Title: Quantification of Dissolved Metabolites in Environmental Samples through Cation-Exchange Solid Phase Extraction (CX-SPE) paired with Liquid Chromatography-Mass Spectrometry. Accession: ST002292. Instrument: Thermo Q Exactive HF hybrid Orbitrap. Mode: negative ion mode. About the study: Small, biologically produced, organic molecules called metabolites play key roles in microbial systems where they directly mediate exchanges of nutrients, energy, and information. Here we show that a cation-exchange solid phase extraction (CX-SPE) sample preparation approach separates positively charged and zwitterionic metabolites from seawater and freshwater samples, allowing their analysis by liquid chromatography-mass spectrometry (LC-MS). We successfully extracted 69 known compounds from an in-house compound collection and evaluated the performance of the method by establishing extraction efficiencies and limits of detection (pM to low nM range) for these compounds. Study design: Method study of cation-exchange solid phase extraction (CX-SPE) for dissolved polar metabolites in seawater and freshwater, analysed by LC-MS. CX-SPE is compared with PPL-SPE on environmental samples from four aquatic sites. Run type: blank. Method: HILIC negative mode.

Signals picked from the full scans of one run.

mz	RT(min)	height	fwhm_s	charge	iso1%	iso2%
118.040	9.96	1.6e6	4	-	-	-
90.009	9.96	1.6e6	4	-	-	-
171.067	9.96	1.6e6	4	-	-	-
148.051	9.96	1.5e6	4	1	6	-
157.051	9.96	1.4e6	4	-	-	-
91.029	9.96	1.4e6	4	-	-	-
159.067	9.96	1.4e6	4	-	-	-
120.056	9.96	1.3e6	4	1	6	-
134.035	9.96	1.3e6	4	-	-	-
122.035	9.96	1.2e6	4	-	-	-
163.062	9.96	1.2e6	4	-	-	-
136.051	9.96	1.1e6	4	-	-	-
147.067	9.96	1.1e6	4	-	-	-
130.040	9.96	1.0e6	4	-	-	-
175.062	9.96	9.9e5	4	-	-	-
135.067	9.96	9.2e5	4	-	-	-
150.067	9.96	8.7e5	4	-	-	-
173.083	9.96	8.6e5	4	-	-	-
200.094	9.96	8.6e5	4	-	-	-
105.045	9.96	8.4e5	4	-	-	-
108.019	9.96	8.2e5	4	-	-	-
179.057	9.96	7.1e5	4	-	-	-
146.072	9.96	6.2e5	4	-	-	-
186.078	9.96	6.1e5	4	-	-	-
202.073	9.96	6.0e5	4	-	-	-
96.959	9.96	6.0e5	4	-	-	-
198.078	9.96	5.9e5	4	-	-	-
172.062	9.96	5.8e5	4	-	-	-
189.078	9.96	5.8e5	4	-	-	-
156.996	9.96	5.8e5	4	-	-	-
162.067	9.96	5.8e5	4	-	-	-
123.055	9.96	5.7e5	8	-	-	-
93.008	9.96	5.4e5	4	-	-	-
177.078	9.96	5.2e5	4	-	-	-
160.062	9.96	5.0e5	7	-	-	-
119.024	9.96	4.9e5	4	-	-	-
124.051	9.96	4.8e5	4	-	-	-
95.024	9.96	4.7e5	4	-	-	-
149.046	9.96	4.6e5	4	-	-	-
108.056	9.96	4.5e5	4	-	-	-
184.062	9.96	4.4e5	4	-	-	-
144.056	9.96	4.4e5	4	-	-	-
138.066	9.96	4.3e5	4	-	-	-
110.035	9.96	4.0e5	8	-	-	-
216.089	9.96	4.0e5	4	-	-	-
161.046	9.96	4.0e5	4	-	-	-
72.992	9.96	4.0e5	4	-	-	-
178.062	9.96	3.9e5	7	-	-	-
160.051	9.96	3.8e5	4	-	-	-
185.083	9.96	3.8e5	4	-	-	-
225.089	9.96	3.8e5	5	-	-	-
187.062	9.96	3.7e5	4	-	-	-
201.078	9.96	3.7e5	4	-	-	-
134.071	9.96	3.5e5	4	-	-	-
191.093	9.96	3.4e5	4	-	-	-
174.067	9.96	3.4e5	5	-	-	-
230.013	10.07	1.6e6	9	1	7	5
65.013	10.14	6.6e5	9	-	-	-
92.024	10.14	5.4e5	13	-	-	-
82.029	10.14	4.2e5	14	-	-	-
91.029	10.16	8.4e5	21	-	-	-
68.013	10.16	4.5e5	9	-	-	-
128.032	10.21	1.8e6	12	1	3	4
95.975	10.29	8.6e5	9	-	-	-
221.024	10.40	5.2e5	9	-	-	-
129.018	10.48	1.2e6	16	1	6	-
121.051	10.62	5.6e5	24	-	-	-
61.987	10.63	2.7e6	27	-	-	-
100.985	10.70	5.2e5	82	-	-	-
61.001	10.73	3.4e5	4	-	-	-
96.976	10.79	9.3e5	101	-	-	-
195.051	10.79	8.9e5	17	1	8	-
115.003	10.86	3.5e6	17	1	4	1
71.013	10.87	7.7e5	17	-	-	-
143.034	10.87	3.8e5	17	-	-	-
61.987	11.03	2.0e6	18	-	-	-
80.964	11.35	6.3e5	92	-	-	-
130.040	11.42	4.6e5	9	-	-	-
351.042	11.43	1.9e6	22	1	11	2
155.946	11.43	6.5e5	17	-	-	-
194.940	11.43	4.3e5	20	-	-	-
234.922	11.43	4.1e5	13	-	-	-
94.980	11.45	6.0e7	25	1	0	1
172.957	11.45	1.6e7	18	-	-	-
76.969	11.45	8.0e6	22	-	-	-
154.947	11.45	6.4e6	18	-	-	-
232.925	11.45	3.7e6	14	-	-	-
95.979	11.45	3.2e6	20	-	-	-
61.987	11.45	2.5e6	92	-	-	-
174.954	11.45	1.1e6	16	-	-	-
310.903	11.45	8.9e5	13	-	-	-
78.966	11.45	4.6e5	20	-	-	-
107.035	11.48	2.4e6	11	1	4	-
120.056	11.48	6.6e5	11	-	-	-
131.035	11.48	6.4e5	9	-	-	-
121.051	11.48	6.1e5	10	-	-	-
163.062	11.48	5.9e5	5	-	-	-
136.051	11.48	5.4e5	11	1	6	-
118.040	11.48	5.1e5	5	-	-	-
105.045	11.48	5.0e5	12	-	-	-
157.051	11.48	4.6e5	12	-	-	-
171.067	11.48	4.5e5	10	-	-	-
122.035	11.48	4.1e5	7	-	-	-
159.067	11.48	3.9e5	12	-	-	-
186.078	11.48	3.8e5	6	-	-	-
133.051	11.48	3.7e5	12	-	-	-
107.043	11.48	3.5e5	11	-	-	-
175.062	11.48	3.5e5	5	-	-	-
96.976	11.49	2.0e6	21	-	-	-
173.957	11.49	1.6e6	18	-	-	-
83.024	11.49	1.5e6	29	1	5	-
145.051	11.49	9.4e5	10	-	-	-
292.892	11.49	6.6e5	13	-	-	-
286.912	11.49	6.3e5	18	-	-	-
77.968	11.49	5.3e5	23	-	-	-
233.924	11.49	5.2e5	14	-	-	-
134.035	11.49	4.5e5	11	-	-	-
68.013	11.49	4.0e5	13	-	-	-
156.943	11.49	3.8e5	19	-	-	-
165.019	11.53	4.4e6	14	1	8	-
121.029	11.53	1.6e6	16	1	7	-
100.985	11.82	5.6e5	70	-	-	-
135.944	11.90	5.6e5	92	-	-	-
100.985	12.11	5.5e5	6	-	-	-
229.018	12.16	5.6e5	12	1	10	6
122.035	12.56	3.4e5	5	-	-	-
389.127	12.65	4.1e5	11	-	-	-
353.150	12.67	3.9e6	12	1	1	2
352.146	12.67	5.4e5	10	-	-	-
147.029	12.72	4.3e5	45	-	-	-
77.053	12.74	5.6e5	10	-	-	-
121.043	12.78	7.5e6	12	1	4	-
171.016	12.78	7.0e5	13	-	-	-
96.976	12.78	6.1e5	20	-	-	-
117.018	12.80	3.9e5	17	-	-	-
135.944	12.83	5.4e5	40	1	4	-
61.987	12.88	2.0e6	119	-	-	-
103.003	13.24	7.4e5	13	1	5	-
65.013	13.35	5.8e5	14	-	-	-
96.959	13.37	4.5e5	48	-	-	-
122.035	13.37	3.4e5	15	-	-	-
96.959	13.48	4.7e5	8	-	-	-
133.013	13.53	2.5e6	28	-	-	-
122.035	13.60	3.6e5	11	-	-	-
135.944	13.63	5.6e5	64	-	-	-
122.035	13.76	4.5e5	5	-	-	-
66.009	13.76	3.6e5	4	-	-	-
228.932	13.79	5.2e5	159	-	-	-
100.985	13.88	5.8e5	43	-	-	-
162.959	13.88	5.2e5	178	-	-	-
122.967	13.88	3.9e5	160	-	-	-
80.964	13.96	6.8e5	118	-	-	-
200.986	14.35	1.4e7	14	1	7	4
222.968	14.35	3.7e5	14	1	9	-
61.001	14.35	3.5e5	8	-	-	-
99.988	14.37	2.8e6	14	1	1	-
155.988	14.37	1.3e6	10	1	7	4
122.035	14.60	3.7e5	20	-	-	-
288.950	14.64	4.3e5	18	-	-	-
122.035	14.68	3.4e5	7	-	-	-
88.987	14.73	6.8e6	16	1	2	-
138.970	14.86	9.2e6	9	1	2	5
79.956	14.88	8.2e5	10	-	-	-
118.941	14.91	3.0e6	15	-	-	-
61.987	14.91	1.3e6	10	-	-	-
122.035	14.91	3.4e5	20	-	-	-
96.959	14.92	8.9e7	11	1	0	4
194.927	14.92	9.8e6	7	-	-	-
216.909	14.92	1.3e6	16	-	-	-
196.923	14.92	8.4e5	8	-	-	-
97.958	14.92	6.9e5	11	-	-	-
174.937	14.94	1.5e6	8	-	-	-
61.000	14.94	5.4e5	11	-	-	-
252.915	14.96	1.0e6	12	-	-	-
270.926	15.00	4.1e5	10	-	-	-
61.987	15.02	1.4e6	26	-	-	-
172.957	15.21	1.2e6	78	-	-	-
154.947	15.22	4.7e5	77	-	-	-
61.987	15.45	1.4e6	6	-	-	-
61.987	15.55	1.4e6	15	-	-	-
96.976	15.76	3.5e5	4	-	-	-
95.979	15.79	5.5e5	59	-	-	-
96.976	15.84	3.5e5	32	-	-	-
122.035	15.89	4.0e5	29	1	5	-
61.001	15.94	4.6e5	86	-	-	-
66.009	15.94	3.7e5	11	-	-	-
135.944	15.96	6.4e5	35	-	-	-
100.985	15.96	6.1e5	27	-	-	-
194.906	16.24	1.1e6	26	-	-	-
117.018	16.24	3.7e5	14	-	-	-
116.928	16.25	2.3e6	26	-	-	-
100.985	16.25	5.9e5	23	-	-	-
118.941	16.27	3.6e5	74	-	-	-
80.964	16.40	5.4e5	70	-	-	-
61.987	16.50	1.2e6	22	-	-	-
92.024	16.58	5.8e5	35	-	-	-
122.035	16.58	3.6e5	23	1	9	-
95.979	16.78	5.1e5	66	-	-	-
61.987	16.89	1.1e6	6	-	-	-
122.035	16.99	5.2e5	8	1	5	-
